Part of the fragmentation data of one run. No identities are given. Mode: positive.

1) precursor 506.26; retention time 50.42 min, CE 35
{487.35, 55} {488.50, 345} {489.12, 999}

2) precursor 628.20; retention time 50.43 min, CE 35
{191.00, 53} {207.05, 150} {223.03, 312} {240.39, 39} {267.17, 110} {281.10, 43} {284.86, 22} {297.11, 28} {341.20, 34} {355.01, 406} {371.04, 999} {375.22, 56} {388.76, 42} {415.22, 28} {429.11, 66} {444.27, 60} {444.91, 327} {535.44, 32} {546.65, 25} {567.49, 29} {576.79, 58} {583.27, 197} {592.13, 137} {592.82, 344} {608.07, 25} {608.97, 128} {609.64, 80} {610.38, 166}

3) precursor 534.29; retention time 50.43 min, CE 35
{249.26, 21} {293.17, 56} {294.16, 41} {368.66, 23} {369.38, 52} {370.27, 94} {383.17, 33} {384.18, 66} {443.43, 34} {461.39, 31} {489.58, 519} {490.20, 999}

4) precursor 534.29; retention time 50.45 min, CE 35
{293.15, 57} {369.10, 123} {370.15, 21} {383.10, 57} {489.11, 999} {490.20, 212}

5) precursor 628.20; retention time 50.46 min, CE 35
{191.13, 41} {207.11, 199} {223.12, 309} {240.42, 34} {267.09, 93} {281.19, 55} {296.87, 28} {301.02, 30} {355.04, 422} {370.95, 999} {374.29, 29} {375.34, 41} {388.37, 38} {415.32, 30} {428.86, 72} {444.34, 28} {445.07, 305} {447.94, 20} {497.51, 21} {535.19, 42} {564.26, 21} {581.78, 21} {583.26, 170} {592.08, 120} {592.88, 301} {609.15, 188} {609.81, 88} {610.53, 201}

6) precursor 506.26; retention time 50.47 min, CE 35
{282.09, 23} {283.21, 32} {284.28, 21} {369.12, 25} {487.43, 50} {488.36, 93} {489.04, 999}

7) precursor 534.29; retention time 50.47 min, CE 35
{209.11, 21} {281.18, 22} {293.10, 31} {294.20, 25} {368.98, 57} {370.13, 90} {383.07, 31} {384.11, 56} {443.41, 51} {461.40, 35} {489.45, 354} {490.19, 999} {517.44, 25} {519.24, 51}

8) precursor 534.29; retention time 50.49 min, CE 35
{293.18, 54} {369.07, 129} {370.31, 21} {383.09, 70} {489.11, 999} {490.14, 247}

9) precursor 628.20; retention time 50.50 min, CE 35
{191.05, 44} {207.12, 210} {223.03, 311} {224.97, 33} {240.50, 36} {267.02, 111} {280.99, 24} {297.08, 57} {300.81, 32} {355.16, 444} {370.99, 999} {375.31, 22} {388.61, 37} {415.16, 38} {429.09, 79} {444.43, 73} {445.03, 313} {546.55, 20} {564.33, 53} {583.24, 181} {591.45, 29} {592.11, 52} {592.72, 263} {608.74, 27} {609.49, 171} {610.35, 167}

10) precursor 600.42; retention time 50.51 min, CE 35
{221.15, 168} {247.18, 38} {257.09, 27} {265.13, 21} {299.23, 22} {301.20, 52} {391.30, 42} {392.33, 28} {415.29, 61} {419.37, 51} {428.38, 25} {442.39, 75} {507.27, 41} {508.50, 65} {520.23, 29} {539.35, 21} {581.44, 58} {583.14, 999} {585.49, 28}

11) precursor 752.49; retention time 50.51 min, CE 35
{270.66, 28} {315.40, 28} {451.34, 999} {471.36, 35} {481.51, 61} {482.48, 40} {483.48, 28} {496.17, 24} {501.51, 91} {507.24, 31} {545.43, 417} {590.40, 28} {609.47, 25} {628.80, 26} {640.66, 24} {655.09, 42} {672.80, 60} {673.57, 34} {691.07, 75} {691.74, 29} {694.38, 27} {695.59, 29} {697.45, 31} {707.77, 33} {708.47, 160} {709.47, 28} {735.55, 117} {736.50, 51}

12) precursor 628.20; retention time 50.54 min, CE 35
{191.13, 49} {207.05, 207} {223.11, 348} {240.64, 60} {267.14, 92} {281.13, 42} {297.05, 40} {355.08, 417} {371.03, 999} {374.22, 41} {375.29, 49} {415.26, 55} {429.06, 60} {444.91, 347} {535.41, 27} {539.24, 25} {564.35, 57} {565.06, 31} {582.23, 37} {583.28, 224} {591.81, 53} {592.72, 330} {608.17, 24} {609.16, 129} {610.14, 265} {611.21, 23}

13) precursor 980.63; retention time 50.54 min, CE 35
{287.41, 58} {321.02, 68} {335.33, 331} {403.72, 88} {425.41, 64} {543.36, 126} {547.35, 215} {565.59, 53} {576.04, 38} {589.32, 84} {621.82, 192} {638.44, 39} {639.52, 999} {642.53, 40} {646.44, 100} {649.89, 52} {672.50, 86} {708.50, 64} {723.25, 38} {783.34, 79} {796.47, 45} {818.01, 84} {821.60, 74} {839.71, 42} {867.70, 47} {935.91, 91} {936.69, 150} {963.23, 126}

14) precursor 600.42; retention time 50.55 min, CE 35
{203.15, 36} {221.13, 274} {234.30, 34} {247.33, 41} {257.12, 38} {299.22, 27} {301.19, 52} {309.28, 26} {352.27, 28} {365.31, 29} {391.43, 93} {392.41, 35} {415.35, 66} {419.28, 105} {427.39, 27} {428.45, 28} {442.46, 153} {495.25, 24} {507.37, 91} {508.36, 104} {520.39, 57} {521.50, 31} {563.61, 28} {564.51, 26} {581.36, 103} {582.50, 204} {583.31, 999} {585.40, 38}

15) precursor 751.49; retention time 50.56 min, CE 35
{235.96, 44} {292.58, 46} {315.06, 48} {342.45, 76} {363.41, 49} {409.44, 52} {475.37, 57} {482.55, 53} {489.59, 72} {501.50, 92} {505.89, 76} {554.08, 45} {564.57, 71} {595.34, 86} {651.08, 102} {661.45, 139} {662.47, 59} {671.65, 213} {689.58, 111} {692.88, 60} {694.40, 61} {707.43, 999} {708.37, 241} {709.42, 44} {717.17, 44} {734.57, 181} {735.38, 330} {737.25, 52}

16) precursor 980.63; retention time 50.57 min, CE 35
{335.30, 354} {337.34, 38} {361.37, 36} {497.33, 34} {529.58, 27} {547.55, 63} {621.46, 175} {639.45, 999} {765.40, 27} {782.84, 49} {783.49, 102} {801.24, 26}

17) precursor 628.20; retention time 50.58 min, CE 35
{191.01, 55} {207.10, 162} {223.14, 305} {224.85, 30} {240.51, 35} {267.10, 103} {281.05, 41} {296.92, 32} {355.15, 478} {370.97, 999} {373.51, 46} {374.50, 35} {375.29, 75} {388.72, 70} {429.04, 41} {444.89, 330} {576.66, 32} {582.17, 29} {583.33, 61} {591.69, 55} {592.73, 372} {597.36, 23} {608.24, 22} {609.45, 171} {610.27, 185}

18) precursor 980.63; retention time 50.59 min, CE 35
{281.02, 152} {321.08, 104} {335.31, 174} {336.28, 114} {353.44, 124} {361.43, 231} {396.40, 154} {403.46, 126} {430.08, 119} {485.15, 113} {499.53, 125} {510.39, 117} {526.76, 201} {540.61, 164} {566.43, 107} {622.53, 231} {639.31, 479} {640.57, 999} {669.77, 220} {680.60, 173} {702.25, 113} {761.16, 118} {784.28, 127} {898.94, 286} {922.93, 216} {935.48, 149} {962.70, 175} {963.72, 116}

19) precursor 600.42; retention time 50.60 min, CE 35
{221.14, 428} {222.26, 62} {234.19, 68} {247.12, 77} {257.11, 46} {299.28, 71} {301.17, 56} {352.14, 60} {365.30, 44} {387.26, 47} {391.31, 135} {392.41, 70} {402.36, 41} {415.25, 77} {419.31, 179} {427.32, 37} {428.34, 58} {442.42, 233} {454.53, 38} {494.41, 41} {507.29, 121} {508.43, 261} {520.35, 121} {563.39, 51} {581.45, 184} {582.59, 508} {583.28, 999} {585.55, 83}

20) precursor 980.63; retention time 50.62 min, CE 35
{335.32, 352} {337.33, 36} {361.36, 35} {497.23, 33} {529.50, 25} {547.46, 67} {621.51, 143} {639.42, 999} {783.42, 132} {801.10, 25}

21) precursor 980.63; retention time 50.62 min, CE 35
{335.32, 354} {336.45, 103} {361.26, 295} {431.54, 205} {461.38, 226} {500.36, 99} {508.47, 129} {523.66, 136} {548.53, 168} {614.72, 139} {639.62, 474} {640.60, 999} {646.50, 98} {649.63, 184} {669.51, 107} {691.67, 131} {703.40, 166} {752.74, 107} {753.48, 157} {764.48, 116} {784.26, 290} {809.79, 119} {839.25, 137} {878.45, 123} {946.06, 316} {949.13, 243} {963.19, 351} {980.88, 246}

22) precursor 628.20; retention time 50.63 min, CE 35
{191.01, 56} {207.16, 246} {223.08, 290} {227.42, 31} {240.38, 33} {267.04, 99} {281.25, 40} {296.99, 57} {355.07, 442} {370.42, 106} {371.07, 999} {374.31, 25} {375.42, 29} {388.19, 22} {429.00, 58} {444.92, 424} {535.15, 21} {547.28, 22} {564.37, 32} {582.41, 22} {583.28, 40} {592.60, 468} {608.44, 30} {609.18, 93} {609.95, 227} {610.67, 114}

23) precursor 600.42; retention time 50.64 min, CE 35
{221.11, 694} {222.21, 122} {234.29, 87} {247.13, 112} {274.29, 71} {287.40, 72} {299.32, 73} {301.14, 78} {352.32, 109} {374.25, 75} {390.40, 69} {391.36, 163} {392.24, 100} {402.29, 71} {415.30, 65} {419.42, 335} {428.45, 99} {441.56, 69} {442.32, 462} {494.26, 68} {507.36, 116} {508.47, 351} {519.71, 67} {520.43, 140} {581.58, 225} {582.53, 512} {583.26, 999} {585.48, 134}

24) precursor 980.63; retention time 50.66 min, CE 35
{335.30, 317} {337.42, 28} {361.35, 40} {497.31, 25} {547.60, 58} {621.48, 167} {639.45, 999} {782.79, 29} {783.44, 89} {801.31, 23}

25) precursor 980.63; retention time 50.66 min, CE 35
{305.52, 78} {335.24, 292} {336.39, 142} {337.46, 260} {343.59, 78} {361.40, 131} {384.47, 84} {408.90, 86} {443.58, 137} {527.29, 96} {547.29, 186} {548.60, 202} {582.73, 105} {621.48, 238} {622.68, 304} {638.79, 91} {639.51, 886} {640.50, 999} {695.79, 83} {709.54, 77} {723.02, 84} {784.48, 229} {836.15, 81} {861.71, 79} {881.51, 131} {937.78, 97} {944.59, 165} {949.47, 94}

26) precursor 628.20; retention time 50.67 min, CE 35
{191.07, 50} {207.06, 199} {209.21, 21} {223.12, 376} {227.31, 150} {240.64, 52} {267.08, 105} {280.89, 22} {296.91, 72} {355.05, 480} {370.95, 999} {374.54, 48} {375.32, 39} {388.65, 35} {429.09, 64} {445.00, 439} {564.18, 73} {583.30, 30} {591.83, 80} {592.66, 384} {608.15, 28} {608.81, 35} {609.74, 242} {610.43, 133}

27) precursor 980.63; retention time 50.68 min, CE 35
{305.40, 135} {309.34, 106} {335.48, 119} {336.30, 318} {341.18, 139} {364.41, 87} {370.72, 355} {430.81, 230} {548.66, 255} {555.66, 105} {565.71, 135} {571.48, 124} {580.19, 92} {622.45, 484} {640.53, 999} {641.56, 926} {693.11, 111} {703.25, 117} {711.38, 130} {714.62, 168} {784.52, 118} {785.42, 135} {820.57, 165} {825.81, 143} {847.75, 199} {852.75, 140} {865.34, 140} {964.39, 216}

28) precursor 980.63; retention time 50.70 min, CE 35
{335.38, 331} {337.35, 31} {361.29, 38} {497.30, 29} {547.47, 57} {565.52, 25} {621.47, 159} {639.47, 999} {783.34, 146} {801.30, 38}

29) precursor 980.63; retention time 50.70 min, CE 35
{335.24, 452} {336.25, 447} {338.47, 69} {357.26, 63} {361.32, 83} {417.42, 69} {431.66, 114} {435.19, 69} {455.22, 105} {497.67, 85} {517.18, 109} {530.53, 144} {548.59, 200} {555.79, 134} {621.78, 323} {622.70, 266} {639.62, 999} {640.57, 852} {659.32, 134} {701.94, 64} {781.81, 90} {783.29, 73} {784.39, 116} {795.61, 128} {798.34, 68} {800.76, 264} {896.78, 124} {951.83, 75}

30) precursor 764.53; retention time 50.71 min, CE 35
{307.36, 25} {335.29, 56} {482.47, 32} {493.47, 32} {500.47, 58} {511.52, 23} {567.50, 135} {585.41, 999} {590.45, 23} {622.49, 107} {701.23, 21} {729.26, 96} {731.26, 56} {732.31, 25} {745.69, 50} {746.67, 41} {747.43, 24}

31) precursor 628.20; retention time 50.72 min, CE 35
{191.17, 69} {207.11, 126} {223.01, 329} {227.18, 349} {240.49, 32} {267.05, 111} {281.11, 54} {296.95, 50} {341.02, 49} {355.05, 470} {370.95, 999} {374.16, 34} {375.31, 63} {388.47, 36} {429.01, 103} {444.86, 389} {535.30, 21} {564.26, 37} {582.87, 25} {592.56, 447} {609.21, 146} {610.05, 217} {610.95, 63}

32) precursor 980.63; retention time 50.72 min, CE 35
{336.32, 186} {337.19, 160} {347.21, 115} {355.25, 144} {471.26, 112} {529.31, 100} {549.46, 243} {560.44, 110} {619.25, 191} {639.55, 606} {640.53, 999} {641.54, 673} {681.49, 161} {685.85, 108} {701.08, 156} {711.48, 202} {883.41, 252} {900.33, 153} {901.08, 142} {901.91, 290} {905.11, 271} {907.55, 120} {919.69, 107} {938.80, 112} {946.47, 189} {950.53, 203} {954.24, 101} {963.91, 809}

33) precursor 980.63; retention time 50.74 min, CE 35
{335.39, 341} {337.25, 44} {361.28, 35} {497.33, 35} {547.45, 61} {621.53, 160} {639.47, 999} {765.26, 32} {783.23, 144} {800.88, 38}

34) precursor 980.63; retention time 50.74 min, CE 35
{335.37, 202} {336.14, 77} {337.28, 40} {350.43, 49} {390.14, 66} {421.34, 37} {433.55, 55} {487.36, 48} {496.51, 35} {522.67, 43} {530.71, 38} {547.63, 86} {548.38, 41} {570.03, 48} {621.61, 86} {622.44, 126} {627.47, 36} {639.66, 999} {640.64, 244} {747.79, 36} {783.56, 169} {798.23, 58} {800.67, 41} {802.63, 46} {859.29, 37} {945.54, 44} {963.06, 98} {964.73, 46}

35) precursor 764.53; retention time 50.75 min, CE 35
{307.33, 21} {335.27, 46} {482.54, 39} {493.44, 30} {500.49, 48} {567.42, 168} {585.45, 999} {622.51, 55} {623.45, 22} {729.23, 94} {731.27, 37} {745.60, 41} {746.45, 23} {747.25, 47}

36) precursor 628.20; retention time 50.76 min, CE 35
{191.00, 42} {207.09, 186} {223.16, 293} {225.07, 38} {227.34, 703} {240.43, 42} {267.12, 95} {281.08, 36} {296.92, 51} {341.26, 25} {355.05, 514} {370.97, 999} {374.47, 33} {375.45, 31} {388.73, 40} {429.24, 61} {444.94, 417} {535.33, 36} {564.22, 47} {581.83, 21} {592.54, 387} {608.17, 29} {609.41, 174} {610.40, 180} {611.32, 31}

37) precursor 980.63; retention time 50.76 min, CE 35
{335.19, 467} {336.41, 341} {361.39, 263} {362.23, 232} {363.30, 96} {372.42, 170} {387.45, 133} {424.89, 97} {447.27, 97} {454.55, 107} {505.44, 335} {558.44, 136} {567.52, 163} {622.74, 150} {623.40, 182} {639.54, 535} {641.15, 936} {641.81, 533} {675.76, 214} {677.76, 99} {723.38, 120} {785.42, 327} {802.27, 163} {847.30, 106} {862.56, 224} {896.31, 108} {945.61, 152} {964.66, 999}

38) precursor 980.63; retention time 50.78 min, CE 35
{335.26, 340} {337.41, 37} {361.36, 42} {547.49, 71} {555.48, 21} {565.49, 23} {621.42, 178} {639.46, 999} {765.35, 29} {782.71, 20} {783.40, 130} {801.28, 47}

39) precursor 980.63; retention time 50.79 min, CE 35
{335.41, 350} {336.33, 147} {361.33, 67} {395.64, 48} {426.37, 69} {431.43, 55} {435.34, 115} {443.25, 45} {477.39, 45} {479.41, 53} {498.26, 67} {527.36, 69} {529.67, 48} {530.82, 70} {547.33, 135} {548.39, 90} {621.24, 108} {622.60, 108} {639.36, 584} {640.41, 999} {679.33, 54} {765.85, 80} {784.44, 194} {793.41, 55} {800.79, 70} {877.64, 44} {908.68, 65} {946.10, 48}

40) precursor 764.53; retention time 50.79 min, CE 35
{307.34, 25} {335.41, 43} {482.50, 33} {493.49, 21} {500.37, 31} {567.49, 160} {585.44, 999} {622.39, 39} {729.30, 84} {746.36, 31} {747.26, 44}

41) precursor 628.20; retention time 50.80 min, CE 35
{190.99, 41} {207.11, 180} {223.10, 349} {224.86, 24} {227.25, 999} {267.12, 99} {271.11, 45} {281.23, 39} {297.15, 43} {341.22, 22} {355.17, 468} {359.11, 37} {370.37, 38} {370.98, 879} {374.12, 52} {375.26, 41} {388.78, 43} {429.05, 56} {445.01, 338} {496.24, 27} {535.26, 29} {564.32, 46} {582.10, 36} {591.51, 39} {592.62, 348} {609.49, 242} {610.36, 202} {611.21, 27}

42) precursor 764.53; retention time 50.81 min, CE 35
{236.10, 66} {271.43, 46} {308.98, 48} {365.21, 62} {461.53, 84} {482.46, 248} {483.42, 86} {485.29, 105} {490.45, 79} {500.44, 380} {501.50, 204} {510.34, 46} {516.46, 52} {537.98, 63} {539.30, 103} {540.16, 53} {555.86, 50} {568.58, 167} {585.64, 114} {586.48, 999} {595.29, 59} {621.55, 57} {637.51, 55} {684.41, 53} {707.55, 135} {729.51, 88} {746.87, 103} {747.55, 875}

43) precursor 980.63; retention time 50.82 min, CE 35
{335.34, 329} {337.44, 51} {361.44, 29} {497.32, 31} {529.55, 23} {547.58, 68} {565.41, 21} {621.52, 173} {639.47, 999} {765.45, 25} {782.86, 37} {783.47, 75} {801.13, 35}

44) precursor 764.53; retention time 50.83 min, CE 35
{307.31, 28} {335.39, 45} {475.42, 30} {482.50, 20} {500.53, 21} {511.35, 23} {515.46, 23} {537.57, 21} {567.50, 118} {585.43, 999} {622.38, 22} {729.39, 91} {745.75, 25} {746.70, 42} {747.36, 24}

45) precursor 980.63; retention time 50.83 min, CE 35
{281.49, 93} {309.99, 113} {335.23, 692} {336.24, 221} {337.69, 145} {355.67, 198} {361.61, 167} {362.33, 202} {365.32, 91} {467.58, 106} {473.50, 192} {479.42, 161} {537.37, 151} {566.73, 263} {575.50, 157} {595.64, 137} {621.51, 403} {622.48, 225} {631.49, 145} {639.57, 949} {640.56, 999} {656.15, 91} {669.40, 129} {748.72, 103} {765.66, 228} {784.30, 122} {833.50, 147} {851.27, 118}

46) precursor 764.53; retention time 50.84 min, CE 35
{236.34, 87} {334.68, 64} {335.41, 56} {345.31, 51} {365.66, 60} {387.22, 71} {482.35, 131} {483.56, 193} {500.56, 624} {537.18, 217} {539.32, 100} {540.34, 104} {550.61, 67} {568.33, 321} {585.25, 146} {586.55, 999} {617.81, 67} {619.51, 73} {623.47, 68} {649.57, 67} {702.31, 55} {708.75, 130} {711.61, 72} {712.28, 68} {729.48, 134} {730.37, 77} {747.10, 334} {747.74, 467}

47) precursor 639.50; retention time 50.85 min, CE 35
{267.29, 36} {269.34, 38} {283.33, 44} {285.20, 85} {287.36, 65} {311.48, 46} {333.46, 72} {335.38, 146} {337.36, 111} {359.37, 46} {381.42, 40} {383.40, 33} {423.36, 34} {447.47, 34} {457.42, 34} {461.51, 38} {463.36, 33} {473.37, 44} {487.48, 34} {501.36, 40} {511.57, 34} {529.45, 164} {547.47, 615} {555.43, 73} {565.44, 170} {583.54, 43} {603.49, 59} {621.52, 999}

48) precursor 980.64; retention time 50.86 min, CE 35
{335.39, 318} {337.40, 54} {361.40, 36} {497.36, 22} {529.44, 30} {547.47, 56} {621.49, 158} {639.43, 999} {765.43, 24} {783.30, 119} {801.15, 31}

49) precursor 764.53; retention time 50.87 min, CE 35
{307.35, 34} {335.36, 39} {337.39, 25} {482.46, 24} {493.46, 34} {567.53, 170} {585.43, 999} {622.46, 25} {729.35, 111} {746.10, 26} {747.07, 38}

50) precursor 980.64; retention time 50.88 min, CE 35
{316.13, 93} {335.43, 321} {336.32, 215} {347.85, 219} {353.44, 135} {446.14, 129} {482.92, 117} {486.49, 139} {544.44, 100} {548.34, 157} {551.37, 157} {570.58, 182} {597.47, 115} {622.25, 386} {639.70, 599} {640.61, 999} {651.32, 121} {693.55, 229} {783.35, 182} {799.74, 189} {857.23, 145} {899.11, 116} {937.96, 196} {944.97, 270} {945.62, 220} {949.42, 165} {962.91, 115} {964.64, 105}

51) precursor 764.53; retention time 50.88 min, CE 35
{333.48, 57} {335.34, 66} {337.23, 61} {341.40, 61} {349.43, 59} {435.58, 61} {477.28, 49} {482.49, 161} {483.42, 260} {493.40, 69} {500.46, 604} {501.40, 78} {540.70, 109} {567.62, 69} {568.50, 280} {582.59, 66} {585.68, 474} {586.62, 999} {623.59, 46} {637.56, 86} {647.85, 46} {684.86, 41} {718.82, 77} {719.59, 54} {729.84, 195} {730.59, 129} {747.46, 581} {748.17, 60}

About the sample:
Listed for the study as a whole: Physcomitrium patens, blank sample
Acquired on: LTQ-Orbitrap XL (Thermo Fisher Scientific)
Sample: strain: Gransden; treatment: 14C treatment; tissue: gametophore; organism: Physcomitrium patens
Study: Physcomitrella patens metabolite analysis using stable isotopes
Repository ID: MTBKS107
